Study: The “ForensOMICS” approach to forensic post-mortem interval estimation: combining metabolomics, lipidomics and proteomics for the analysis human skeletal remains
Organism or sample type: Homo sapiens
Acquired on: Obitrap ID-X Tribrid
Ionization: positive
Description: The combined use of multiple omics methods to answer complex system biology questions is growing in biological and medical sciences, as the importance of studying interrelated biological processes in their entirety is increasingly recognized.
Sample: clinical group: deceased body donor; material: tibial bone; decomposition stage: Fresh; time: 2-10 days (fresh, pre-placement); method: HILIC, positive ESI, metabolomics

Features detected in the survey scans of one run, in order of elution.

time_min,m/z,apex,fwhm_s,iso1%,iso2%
3.56,311.1702,6.0e4,7,-,-
3.56,255.1443,5.6e4,6,-,-
3.58,572.4304,1.6e5,32,-,-
3.58,164.0734,1.2e5,4,-,-
3.58,140.0813,1.1e5,6,-,-
3.58,568.3984,9.1e4,4,-,-
3.58,398.2028,7.6e4,3,-,-
3.58,555.3516,7.2e4,11,-,-
3.58,565.3590,6.9e4,23,-,-
3.58,599.8793,6.4e4,7,-,-
3.58,399.2230,6.0e4,11,-,-
3.58,489.3131,6.0e4,10,-,-
3.58,467.2999,5.7e4,25,-,-
3.59,533.7163,2.1e5,2,-,-
3.59,577.7422,2.0e5,7,-,-
3.59,513.8873,1.8e5,7,-,-
3.59,187.0570,1.6e5,7,-,-
3.59,712.5060,1.6e5,5,-,-
3.59,643.4042,1.5e5,5,-,-
3.59,636.7779,1.2e5,2,-,-
3.59,524.7070,9.9e4,3,-,-
3.59,554.0577,9.7e4,4,-,-
3.59,793.0619,8.8e4,3,-,-
3.59,597.7494,8.6e4,4,-,-
3.59,423.2744,8.2e4,4,-,-
3.59,651.7879,8.2e4,3,-,-
3.59,923.6359,8.2e4,2,-,-
3.59,150.0578,7.3e4,7,-,-
3.59,496.4195,7.3e4,3,-,-
3.59,329.1810,6.7e4,4,-,-
3.59,227.1382,6.4e4,7,-,-
3.59,727.3275,5.8e4,4,-,-
3.61,215.1019,1.2e5,6,-,-
3.62,237.0838,2.2e5,5,-,-
3.62,229.1174,1.4e5,6,-,-
3.62,251.1746,1.1e5,5,-,-
3.62,465.1944,8.6e4,3,-,-
3.62,451.1790,6.5e4,3,-,-
3.62,420.1848,5.8e4,5,-,-
3.63,251.0993,2.8e5,5,11,-
3.63,357.2237,1.5e5,6,-,-
3.63,281.1234,1.4e5,5,-,-
3.63,524.3702,1.3e5,9,-,-
3.63,205.9613,6.0e4,12,-,-
3.66,290.1101,2.9e5,5,8,-
3.66,289.1860,2.8e5,3,9,-
3.66,349.1825,2.8e5,7,-,-
3.66,437.2346,2.5e5,5,24,-
3.66,322.1363,2.3e5,6,12,-
3.66,226.0678,2.1e5,4,-,-
3.66,299.1703,2.1e5,8,15,-
3.66,481.2603,2.0e5,2,-,-
3.66,261.1300,1.5e5,9,-,-
3.66,268.1281,1.4e5,6,-,-
3.66,219.9882,1.4e5,6,-,-
3.66,752.4860,1.2e5,3,59,-
3.66,475.3240,1.2e5,4,26,-
3.66,730.9744,1.1e5,3,-,-
3.66,236.1003,1.1e5,3,-,-
3.66,569.3124,1.1e5,6,-,-
3.66,269.0888,1.0e5,4,-,-
3.66,694.4384,9.6e4,3,55,-
3.66,254.1118,9.2e4,10,-,-
3.66,686.4463,9.1e4,3,65,-
3.66,738.4642,8.7e4,3,-,-
3.66,321.1159,8.6e4,5,-,-
3.66,642.4211,8.4e4,4,67,-
3.66,664.4340,8.4e4,2,69,-
3.66,672.4268,8.4e4,4,-,-
3.66,716.4522,8.3e4,2,-,-
3.66,774.4984,8.2e4,4,77,-
3.66,620.4075,7.7e4,2,123,-
3.66,443.3366,7.7e4,11,-,-
3.66,237.9986,7.7e4,5,-,-
3.66,730.4735,7.5e4,6,-,-
3.66,613.3384,7.3e4,7,-,-
3.66,349.1476,7.2e4,4,-,-
3.66,197.1277,7.1e4,9,-,-
3.66,487.3591,6.9e4,4,-,-
3.66,358.2075,6.9e4,11,-,-
3.66,395.1528,6.7e4,6,-,-
3.66,191.9934,6.6e4,6,-,-
3.66,126.0656,6.3e4,2,-,-
3.66,172.0962,6.2e4,5,-,-
3.66,997.6958,6.2e4,5,-,-
3.66,650.4124,6.0e4,2,-,-
3.66,782.4920,6.0e4,2,-,-
3.66,337.1261,5.8e4,3,-,-
3.66,953.6713,5.8e4,8,-,-
3.66,708.4605,5.7e4,5,73,-
3.66,531.3844,5.6e4,5,-,-
3.67,177.9665,1.0e5,7,-,-
3.67,571.8526,7.3e4,5,-,-
3.67,202.9617,6.0e4,6,-,-
3.68,511.8208,1.2e5,6,-,-
3.68,527.8424,9.8e4,9,-,-
3.68,225.1226,8.8e4,6,-,-
3.68,188.1275,7.3e4,7,-,-
3.68,186.0754,6.1e4,10,-,-
3.69,300.1544,1.7e5,7,13,-
3.70,173.4588,1.8e5,3,-,-
3.70,480.3436,9.2e4,6,35,-
3.70,122.0708,6.4e4,6,-,-
3.71,217.1539,9.5e4,6,-,-
3.71,172.1075,7.2e4,5,-,-
3.71,541.2604,6.6e4,7,-,-
3.71,179.1173,6.0e4,4,-,-
3.72,114.1021,2.5e5,2,-,-
3.72,393.2090,2.3e5,9,-,-
3.72,305.1561,1.8e5,9,-,-
3.72,158.1283,1.8e5,3,-,-
3.72,215.1747,1.7e5,6,-,-
3.72,307.1367,1.4e5,6,-,-
3.72,167.0785,1.3e5,8,-,-
3.72,525.2864,1.2e5,10,26,-
3.72,252.0947,1.1e5,5,-,-
3.72,217.1041,1.1e5,9,-,-
3.72,409.1827,1.0e5,9,-,-
3.72,453.2090,8.6e4,5,-,-
3.72,206.1744,7.5e4,3,-,-
3.72,497.2350,7.1e4,4,-,-
3.72,169.1330,6.8e4,5,-,-
3.72,365.1568,6.6e4,4,-,-
3.72,124.0753,6.4e4,6,-,-
3.72,363.1628,5.6e4,5,-,-
3.73,141.0653,3.9e5,4,6,-
3.73,308.1207,1.7e5,5,-,-
3.73,244.1283,1.5e5,4,-,-
3.73,285.1547,1.2e5,6,-,-
3.73,286.1388,1.0e5,6,-,-
3.73,115.0749,8.4e4,4,-,-
3.73,262.1154,8.4e4,11,-,-
3.73,175.1200,7.1e4,5,-,-
3.73,522.3541,6.6e4,5,-,-
3.75,269.1123,8.9e4,5,-,-
3.76,173.4617,1.4e5,6,-,-
3.76,135.0912,1.3e5,5,-,-
3.76,240.1334,9.7e4,10,-,-
3.76,314.1700,8.7e4,6,-,-
3.76,128.0701,7.3e4,5,-,-
3.76,150.0769,6.4e4,5,-,-
3.77,105.0694,5.9e4,4,-,-
3.78,236.0909,7.1e4,6,-,-
3.79,173.4580,9.2e4,2,-,-
3.79,279.1055,6.8e4,5,-,-
3.79,298.1751,6.1e4,7,-,-
3.79,238.1175,5.8e4,6,-,-
3.80,667.3068,7.5e4,6,41,-
3.82,166.0970,2.8e5,6,-,-
3.82,152.1065,1.3e5,5,-,-
3.83,186.1231,1.5e5,5,-,-
3.83,227.1019,7.5e4,13,-,-
3.83,511.3019,6.7e4,6,-,-
3.83,249.0838,6.1e4,16,-,-
3.86,217.1539,1.3e5,6,-,-
3.86,294.2460,9.0e4,6,-,-
3.86,145.1330,6.6e4,5,-,-
3.86,493.2914,6.2e4,7,-,-
3.87,142.1221,3.4e5,3,-,-
3.87,142.0970,2.7e5,5,-,-
3.87,113.1068,2.2e5,5,-,-
3.87,491.8746,1.2e5,13,-,-
3.87,242.1491,1.1e5,5,-,-
3.87,207.1596,9.8e4,4,-,-
3.87,800.5581,9.3e4,5,-,-
3.87,123.0912,8.0e4,5,-,-
3.87,343.1968,7.4e4,6,-,-
3.87,110.0596,6.9e4,5,-,-
3.87,373.1712,6.4e4,6,-,-
3.87,524.7072,6.2e4,26,-,-
3.87,254.1490,5.9e4,7,-,-
3.87,426.2340,5.8e4,5,-,-
3.87,572.9318,5.8e4,9,-,-
3.87,236.0998,5.7e4,6,-,-
3.88,506.2594,1.9e5,5,33,-
3.88,229.1175,1.3e5,12,-,-
3.88,309.1525,1.2e5,8,-,-
3.88,622.1028,1.0e5,10,-,-
3.88,411.2231,7.7e4,14,-,-
3.88,214.1179,5.8e4,9,-,-
3.88,284.1230,5.5e4,9,-,-
3.89,370.2080,3.8e5,8,20,-
3.89,660.4827,3.0e5,21,-,-
3.89,244.1283,2.5e5,5,-,-
3.89,835.5833,1.9e5,16,-,-
3.89,684.5599,1.5e5,3,-,-
3.89,731.4565,1.5e5,9,-,-
3.89,880.1109,1.2e5,10,-,-
3.89,638.9708,1.1e5,7,-,-
3.89,682.9971,9.9e4,7,-,-
3.89,640.5339,9.6e4,10,-,-
3.89,552.4819,8.8e4,14,-,-
3.89,549.0606,8.7e4,6,-,-
3.89,321.1538,8.3e4,6,-,-
3.89,508.4557,8.2e4,17,-,-
3.89,334.2213,8.2e4,6,-,-
3.89,389.2569,7.5e4,13,-,-
3.89,287.1704,6.6e4,5,-,-
3.89,187.1257,6.3e4,72,-,-
3.89,477.2421,6.3e4,6,-,-
